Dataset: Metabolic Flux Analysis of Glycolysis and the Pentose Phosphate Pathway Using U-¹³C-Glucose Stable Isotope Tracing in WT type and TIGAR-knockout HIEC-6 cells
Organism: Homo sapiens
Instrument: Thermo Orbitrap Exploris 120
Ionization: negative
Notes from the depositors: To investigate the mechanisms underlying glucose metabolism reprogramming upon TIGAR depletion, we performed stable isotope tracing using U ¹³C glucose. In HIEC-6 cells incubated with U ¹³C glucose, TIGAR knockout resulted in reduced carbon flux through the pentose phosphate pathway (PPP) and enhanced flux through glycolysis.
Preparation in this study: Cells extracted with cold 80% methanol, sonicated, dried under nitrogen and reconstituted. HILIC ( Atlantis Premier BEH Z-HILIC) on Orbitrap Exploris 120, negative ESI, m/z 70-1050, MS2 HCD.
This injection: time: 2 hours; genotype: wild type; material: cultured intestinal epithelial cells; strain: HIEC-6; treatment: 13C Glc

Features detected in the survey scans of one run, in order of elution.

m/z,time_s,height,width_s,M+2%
163.8403,46,6.5e5,16,-
165.8373,46,5.9e5,2,-
74.0070,46,2.5e5,9,-
119.9470,47,2.1e5,1,-
115.0765,47,2.8e5,3,-
168.9894,47,6.3e5,2,-
159.9392,47,5.5e5,1,-
142.9249,48,3.5e5,2,-
165.8373,49,6.6e5,4,-
194.9058,49,2.0e6,5,-
114.9341,49,4.9e5,8,-
161.9136,49,2.1e5,2,-
141.0169,50,1.1e6,3,-
159.9392,50,5.3e5,3,-
119.9470,50,2.6e5,4,-
118.9269,50,2.8e5,3,-
171.1027,50,2.3e5,3,-
116.9725,50,1.9e5,16,-
111.0200,50,4.7e5,2,-
182.0459,50,2.6e5,4,-
234.9758,50,1.1e6,3,-
117.9287,51,1.1e6,3,-
146.9660,51,4.1e5,5,-
168.9894,51,6.3e5,4,-
73.0295,51,2.8e5,5,-
160.9358,52,5.1e5,1,-
158.9010,53,2.7e5,1,-
142.9533,53,2.4e5,2,-
236.8508,53,2.1e5,2,-
233.8585,53,7.4e5,2,-
168.9893,53,6.4e5,1,-
174.8840,53,6.0e5,2,-
168.9150,53,4.3e5,2,-
189.9075,53,3.7e5,2,-
231.8614,53,3.1e5,2,-
236.8717,53,2.8e5,2,-
290.9123,53,2.1e5,2,-
235.9736,53,1.5e6,3,-
186.8466,53,9.3e5,3,-
188.8437,53,5.7e5,3,-
213.8656,53,3.5e5,2,-
167.8726,53,2.3e5,2,-
343.9816,53,2.8e5,3,-
168.9894,54,6.8e5,7,-
146.9660,54,3.8e5,3,-
149.0608,54,1.9e5,6,-
141.0169,55,1.2e6,3,-
165.8373,55,5.0e5,4,-
159.9392,55,4.9e5,2,-
80.9651,55,2.3e5,1,-
150.0561,56,1.3e6,1,-
142.0874,56,3.1e5,7,-
119.9470,56,2.9e5,4,-
118.9269,57,2.7e5,1,-
141.0170,57,1.2e6,2,-
117.9287,57,1.1e6,2,-
114.9341,57,5.2e5,2,-
166.0510,57,9.6e5,2,-
122.0612,57,2.5e5,5,-
146.9660,58,3.9e5,3,-
138.0561,58,2.2e5,4,-
114.9341,58,4.9e5,5,-
267.9919,58,4.0e5,5,-
142.9249,58,3.4e5,5,-
249.9813,58,2.6e5,4,-
92.9280,58,2.1e5,11,-
235.9737,58,1.6e6,4,-
118.9269,58,2.8e5,3,-
142.9250,60,3.3e5,11,-
158.0823,60,3.3e5,3,-
165.8373,60,5.9e5,4,-
85.0043,60,2.4e5,32,-
119.9470,61,3.2e5,7,-
168.9893,61,6.2e5,1,-
159.9392,61,5.1e5,4,-
146.9660,61,4.2e5,4,-
116.9725,61,2.2e5,3,-
160.9355,62,1.4e6,41,-
165.8373,63,5.2e5,3,-
154.9474,63,2.1e5,28,-
146.9660,63,4.1e5,1,-
139.0764,63,3.6e5,1,-
159.9392,63,5.0e5,2,-
194.9058,64,1.9e6,10,-
117.9287,64,1.1e6,1,-
375.0308,64,4.4e5,8,-
101.0608,64,4.2e5,2,-
114.9493,64,2.9e5,7,-
168.9894,65,7.3e5,12,-
117.9287,65,1.0e6,1,-
73.0295,65,3.0e5,14,-
136.8917,65,1.5e6,6,-
161.9136,65,2.5e5,24,-
162.0772,65,2.0e5,3,-
287.0513,65,6.9e5,5,-
203.0866,65,4.6e5,6,-
263.0069,66,3.6e5,5,-
433.0857,66,3.2e5,4,-
452.9743,66,2.0e5,5,-
216.8538,66,1.3e6,6,-
389.1218,66,1.1e6,3,2
268.0439,66,7.4e5,4,-
300.0050,66,3.8e5,5,-
283.9914,66,3.1e5,4,-
241.0249,66,3.0e5,4,-
120.0316,66,2.5e5,12,-
316.8901,66,2.1e5,10,-
205.0482,66,5.5e5,5,-
299.0071,66,2.9e5,4,36
273.1708,66,2.4e5,20,-
303.0252,66,2.0e5,5,-
117.9286,66,9.5e5,1,-
322.9841,66,5.8e5,4,-
264.9810,66,5.2e5,4,-
411.1037,66,4.0e5,3,-
275.9605,66,2.8e5,4,-
265.0694,66,2.8e5,4,-
194.9058,67,1.9e6,12,-
159.9392,67,5.2e5,5,-
217.8539,67,3.4e5,6,-
99.9258,67,2.5e5,25,-
283.9952,67,2.1e5,4,-
117.9287,67,1.1e6,6,-
202.0788,67,7.2e5,5,-
101.0608,67,5.5e5,4,-
141.0170,68,1.1e6,4,-
114.9341,68,5.2e5,5,-
235.9737,68,1.6e6,7,-
158.9393,69,1.7e6,2,-
141.0169,69,1.2e6,2,-
163.8403,69,4.8e5,15,-
165.8374,69,4.6e5,12,-
136.8917,70,1.2e6,27,-
114.9341,70,4.6e5,4,-
142.9249,70,3.3e5,7,-
139.0765,70,9.0e5,2,-
146.9660,70,3.5e5,3,-
118.9269,71,2.7e5,2,-
73.0295,71,2.5e5,10,-
146.9659,71,3.9e5,1,-
117.9287,72,9.8e5,3,-
92.9280,72,2.0e5,4,-
134.0472,72,3.7e5,7,-
159.9392,73,5.2e5,3,-
141.0169,73,1.2e6,4,-
114.9341,73,4.2e5,2,-
119.9470,73,3.2e5,7,-
82.9541,74,5.6e5,1,-
135.0121,74,2.3e5,2,-
118.9269,75,2.5e5,4,-
167.9317,75,2.3e5,2,-
82.9541,75,1.5e6,2,-
141.0169,75,1.2e6,2,-
135.0122,75,2.0e5,2,-
599.3203,75,1.1e6,35,-
234.9758,76,1.1e6,12,-
84.9512,76,4.4e5,2,-
159.9392,76,4.6e5,2,-
159.9392,77,4.8e5,3,-
116.9725,78,2.4e5,8,-
117.9287,78,9.6e5,6,-
118.9269,78,2.4e5,3,-
141.0169,78,1.3e6,4,-
168.9894,78,6.0e5,7,-
114.9341,79,4.5e5,1,-
142.9249,79,2.9e5,4,-
181.0506,79,2.2e5,2,-
114.9341,79,3.9e5,1,-
198.0883,79,2.2e5,1,-
119.9470,80,3.4e5,14,-
181.0506,80,2.7e5,2,-
191.9838,80,2.3e5,17,-
235.9737,80,1.7e6,13,-
146.9660,80,4.3e5,10,-
165.8373,80,3.6e5,5,-
597.3046,81,3.7e5,25,-
165.8373,81,3.5e5,2,-
142.9249,81,2.8e5,2,-
117.9287,81,1.0e6,3,-
226.8303,81,4.3e5,2,-
127.0513,81,3.6e5,2,-
118.9269,81,2.5e5,3,-
126.9051,82,1.6e6,2,-
158.9394,82,1.3e6,1,-
73.0295,82,2.7e5,3,-
114.9493,82,2.9e5,13,-
139.0513,82,2.0e5,4,-
315.0272,82,2.2e5,4,-
600.3237,82,3.4e5,34,-
200.0564,82,1.9e5,2,-
243.0622,83,1.4e6,4,-
114.9341,83,4.9e5,2,-
127.0513,83,4.5e5,2,-
141.0169,83,1.2e6,5,-
279.0389,83,5.9e5,4,34
159.9392,83,4.9e5,7,-
146.9660,83,4.6e5,5,-
142.9249,83,3.0e5,11,-
92.9280,83,2.5e5,3,-
168.9894,84,5.7e5,12,-
200.0564,84,1.9e5,2,-
251.9699,84,2.5e5,4,-
112.0516,85,4.3e5,1,-
234.9565,85,3.4e5,3,-
92.9280,85,2.1e5,3,-
321.0193,85,1.9e5,4,-
73.0295,85,2.4e5,9,-
114.9341,86,4.9e5,3,-
117.9287,87,1.2e6,4,-
114.9341,87,5.4e5,2,-
118.9269,87,3.4e5,6,-
121.0295,87,1.3e6,4,-
112.0517,87,1.2e6,3,-
192.0666,87,6.2e5,5,-
114.9493,87,2.8e5,12,-
154.9474,87,2.5e5,20,-
194.9058,88,1.9e6,17,-
141.0169,88,1.3e6,2,-
235.9737,88,1.7e6,7,-
92.9280,88,2.0e5,8,-
110.9758,89,2.4e5,3,-
114.9341,89,4.2e5,5,-
83.0251,89,9.0e5,3,-
146.9660,90,4.0e5,2,-
117.9287,90,9.2e5,3,-
119.9470,90,3.0e5,5,-
271.9404,91,2.5e5,62,-
234.9758,91,1.3e6,17,-
159.9392,91,4.5e5,4,-
146.9660,91,3.7e5,1,-
234.9915,91,3.2e5,3,-
121.0295,92,2.8e5,2,-
209.0455,92,7.2e5,4,-
159.9392,93,4.2e5,2,-
235.9737,93,2.0e6,6,-
141.0169,93,1.4e6,6,-
208.1190,94,3.6e5,3,-
144.8663,94,3.1e5,1,-
190.8592,95,3.1e5,2,-
146.8634,95,3.0e5,1,-
192.8563,95,2.2e5,1,-
171.8853,95,1.9e6,2,-
216.8804,95,4.7e5,1,-
168.9894,95,6.6e5,6,-
757.7831,96,2.2e5,3,-
225.9266,96,1.4e6,2,-
401.8987,96,1.1e6,2,-
201.9061,96,7.4e5,4,-
115.9207,96,5.5e5,2,-
502.8502,96,4.9e5,3,-
587.8278,96,4.4e5,3,-
235.8438,96,4.1e5,4,-
417.8726,96,3.8e5,3,-
371.8612,96,3.1e5,4,-
672.8055,96,3.0e5,2,-
162.9137,96,2.2e5,2,-
161.9136,97,1.8e6,4,-
247.8984,97,1.1e6,3,-
231.9436,97,1.1e6,3,-
486.8763,97,7.0e5,3,-
571.8539,97,5.5e5,3,-
201.0710,97,5.3e5,3,26
316.9212,97,4.7e5,3,-
245.8864,97,4.5e5,3,-
245.8881,97,4.0e5,1,-
656.8315,97,3.5e5,3,-
541.8166,97,2.7e5,3,-
626.7942,97,1.9e5,3,-
203.0866,97,1.6e6,3,-
456.8389,97,3.8e5,3,-
286.8838,97,2.1e5,4,-
741.8090,97,1.9e5,2,-
334.9780,97,1.0e6,2,40
241.9226,97,2.3e5,4,-
120.0316,97,2.0e5,5,-
335.9758,98,3.9e5,2,-
240.9249,98,2.5e5,4,-
216.8803,98,4.1e5,2,-
115.9207,98,3.3e5,2,-
73.0295,98,3.0e5,22,-
223.0284,98,1.4e6,46,-
217.8782,98,1.3e6,2,-
173.8824,98,7.8e5,2,-
125.8924,98,4.6e5,2,-
219.8753,98,3.8e5,2,-
190.8593,98,3.8e5,2,-
144.8663,98,3.4e5,1,-
308.9569,98,1.9e5,2,-
146.8634,99,2.9e5,1,-
192.8563,99,2.6e5,2,-
159.9392,99,2.2e5,1,-
134.8948,99,1.9e6,2,-
158.9393,99,1.0e6,1,-
171.8854,99,5.4e5,1,-
134.8947,99,1.9e6,12,-
136.8917,99,6.1e5,4,-
135.8948,99,2.3e5,3,-
143.9914,100,2.3e5,8,-
281.9379,100,3.7e5,3,61
158.0823,100,3.3e5,9,-
119.9470,100,2.8e5,11,-
153.0670,100,2.1e5,4,-
191.9838,100,2.9e5,15,-
160.9357,100,8.6e5,1,-
85.0295,100,3.4e5,1,-
159.9392,101,4.1e5,5,-
129.0193,101,3.0e5,2,-
168.9894,101,5.0e5,2,-
114.9341,101,3.5e5,3,-
117.9287,102,7.2e5,4,-
118.9269,102,2.0e5,8,-
154.9474,102,1.9e5,5,-
195.9058,103,2.5e5,34,-
191.9838,103,2.7e5,2,-
135.8948,103,2.0e5,4,-
190.0543,103,1.9e5,4,-
168.9894,103,4.7e5,8,-
194.9058,103,1.6e6,11,-
146.9660,103,3.6e5,4,-
114.9341,104,3.2e5,1,-
178.0510,104,6.9e5,4,-
232.0761,104,2.8e5,4,6
234.9758,104,1.7e6,8,-
141.0169,104,1.6e6,7,-
229.9299,104,2.4e5,29,-
114.9341,105,3.3e5,6,-
142.9249,105,2.3e5,9,-
170.8332,105,1.9e5,7,-
191.9838,105,3.3e5,2,-
154.9474,105,2.1e5,24,-
151.0261,106,4.8e5,1,-
159.9392,106,4.0e5,2,-
191.9838,106,3.1e5,1,-
271.9404,106,2.3e5,29,-
217.0030,108,6.5e5,10,-
116.9726,108,3.5e5,1,-
234.9758,108,1.9e6,4,-
159.9392,108,4.0e5,2,-
141.0170,109,1.7e6,2,-
118.9269,109,1.9e5,5,-
250.9514,109,4.4e5,3,-
159.9392,109,4.3e5,1,-
142.9249,109,2.7e5,2,-
114.9493,109,2.4e5,13,-
170.8332,109,2.3e5,5,-
234.9758,110,2.0e6,2,-
119.9470,110,2.1e5,5,-
136.0074,111,5.4e5,3,6
168.9893,111,3.8e5,2,-
194.9058,111,1.4e6,4,-
163.0183,111,6.0e5,3,-
201.0255,111,4.8e5,13,-
170.8332,111,3.2e5,2,-
168.8362,111,2.1e5,9,-
186.1136,112,4.7e5,4,-
191.9838,112,4.0e5,6,-
141.0169,113,1.8e6,2,-
117.9287,113,5.9e5,1,-
142.9249,113,4.0e5,4,-
146.9660,113,3.0e5,4,-
136.8920,113,2.8e5,2,-
168.9894,114,3.8e5,2,-
194.9058,114,1.4e6,5,-
209.1547,115,2.1e5,11,-
119.9470,115,2.0e5,7,-
117.0557,115,2.4e5,3,-
134.8947,116,7.6e5,5,-
141.0169,116,1.9e6,6,-
170.8332,116,3.6e5,5,-
168.8362,116,2.6e5,5,-
146.9660,117,2.8e5,2,-
85.0043,118,2.7e5,29,-
267.0735,118,1.0e6,4,-
117.9287,119,5.2e5,3,-
217.0030,119,9.8e5,11,-
191.9838,119,4.3e5,8,-
146.9660,119,2.9e5,4,-
190.9860,119,1.9e5,24,-
170.8332,120,4.0e5,4,-
161.9356,120,3.6e5,11,-
204.9424,120,1.9e5,2,-
141.0169,120,1.9e6,6,-
201.0255,120,5.3e5,20,-
168.8362,121,2.8e5,4,-
211.9292,121,2.3e5,27,-
116.9725,121,3.9e5,12,-
481.9826,121,1.9e5,21,-
236.9713,122,9.4e5,35,-
141.0170,122,1.8e6,3,-
134.8947,122,6.1e5,4,-
218.9583,122,2.0e5,38,-
217.0030,123,9.9e5,7,-
182.0129,123,3.5e5,2,-
134.8947,124,5.8e5,2,-
191.9838,124,4.1e5,4,-
255.0978,124,2.2e5,4,-
182.0128,124,3.7e5,1,-
168.8362,124,3.2e5,3,-
317.9768,124,1.9e5,26,-
158.0459,125,1.9e5,7,-
